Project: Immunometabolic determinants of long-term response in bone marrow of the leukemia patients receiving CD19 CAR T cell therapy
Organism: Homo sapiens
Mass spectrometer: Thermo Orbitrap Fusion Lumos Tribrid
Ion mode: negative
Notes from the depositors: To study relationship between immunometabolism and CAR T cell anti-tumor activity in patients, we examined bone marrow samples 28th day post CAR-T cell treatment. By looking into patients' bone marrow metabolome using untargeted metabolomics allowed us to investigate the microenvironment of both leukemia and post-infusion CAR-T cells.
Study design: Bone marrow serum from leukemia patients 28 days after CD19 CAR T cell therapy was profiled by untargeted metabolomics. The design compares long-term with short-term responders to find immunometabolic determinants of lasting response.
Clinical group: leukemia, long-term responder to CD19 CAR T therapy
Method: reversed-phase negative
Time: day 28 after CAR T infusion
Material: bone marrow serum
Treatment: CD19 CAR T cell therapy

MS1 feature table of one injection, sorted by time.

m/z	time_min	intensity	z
680.3188	10.04	5.2e5	-
761.2618	10.04	3.5e5	-
952.4968	10.05	2.6e5	-
541.3342	10.05	2.4e5	-
452.2786	10.06	9.7e5	-
481.3536	10.06	7.1e5	-
251.0958	10.06	5.3e5	-
768.5550	10.06	4.5e5	-
593.0245	10.06	2.7e5	-
503.0340	10.06	2.7e5	-
609.0384	10.06	2.7e5	-
559.0021	10.06	2.6e5	-
400.9871	10.06	2.5e5	-
130.9925	10.06	2.4e5	-
215.0923	10.06	2.4e5	-
579.0082	10.06	2.3e5	-
599.0146	10.06	2.1e5	-
806.5826	10.07	9.5e5	-
744.5542	10.07	6.5e5	-
812.5817	10.07	5.9e5	-
770.5703	10.07	5.3e5	1
685.5296	10.07	4.4e5	-
483.3693	10.07	3.8e5	-
591.0277	10.07	3.0e5	-
581.0444	10.07	2.6e5	-
197.0031	10.07	2.5e5	-
575.0533	10.07	2.5e5	-
388.9856	10.07	2.1e5	-
838.5969	10.08	6.0e5	1
516.0879	10.08	5.9e5	1
880.6063	10.08	4.5e5	-
851.5642	10.08	4.3e5	1
766.5391	10.08	2.7e5	-
605.0252	10.08	2.2e5	-
515.0893	10.09	6.4e5	-
776.5453	10.09	3.1e5	-
541.0504	10.09	2.7e5	-
798.5297	10.09	2.6e5	-
467.0843	10.09	2.5e5	-
502.2942	10.10	1.1e6	-
328.9858	10.10	2.2e5	-
505.3132	10.11	8.2e5	-
743.5432	10.11	6.1e5	-
178.2992	10.11	5.1e5	-
554.3023	10.11	4.5e5	-
502.9956	10.11	2.7e5	-
713.2619	10.11	2.5e5	-
537.0378	10.11	2.4e5	-
632.3189	10.12	3.6e5	-
526.3154	10.12	2.9e5	-
257.0037	10.12	2.5e5	-
157.0506	10.12	2.1e5	-
363.2542	10.13	3.9e5	-
1131.6636	10.15	1.2e6	1
737.2617	10.15	1.2e6	1
910.4912	10.15	1.1e6	1
736.2620	10.15	1.0e6	-
691.2551	10.15	4.5e5	-
759.2431	10.15	4.0e5	-
303.2332	10.15	3.7e5	-
625.0502	10.15	2.5e5	-
285.1260	10.16	4.9e5	-
607.0219	10.16	2.9e5	-
595.0400	10.16	2.7e5	-
758.2438	10.16	2.5e5	-
521.0432	10.16	2.2e5	-
339.2541	10.17	4.1e5	-
595.0221	10.17	3.4e5	-
479.3381	10.18	3.7e5	-
307.0188	10.19	2.2e5	-
627.0281	10.19	1.8e5	-
827.5639	10.20	8.1e5	-
520.2658	10.20	6.7e5	-
857.6094	10.20	5.0e5	-
555.2019	10.20	3.8e5	-
764.5238	10.20	2.7e5	-
417.0366	10.20	2.6e5	-
364.9856	10.20	2.5e5	-
145.9236	10.20	2.1e5	-
816.5766	10.21	3.7e5	-
776.5460	10.21	3.3e5	-
950.4915	10.21	2.4e5	-
173.0030	10.21	2.3e5	-
190.9936	10.21	1.8e5	-
148.9390	10.22	4.1e5	-
461.3276	10.22	3.8e5	-
553.0312	10.22	2.6e5	-
952.4972	10.22	2.5e5	-
345.8342	10.22	2.3e5	-
509.0436	10.22	2.1e5	-
340.8595	10.23	6.9e5	-
103.9314	10.23	2.3e5	-
346.8323	10.23	2.2e5	-
878.5919	10.25	6.0e5	-
567.0079	10.25	3.2e5	-
412.9866	10.25	2.7e5	-
277.0098	10.25	2.3e5	-
778.5611	10.25	1.9e5	-
639.0283	10.26	2.7e5	-
436.9866	10.26	2.4e5	-
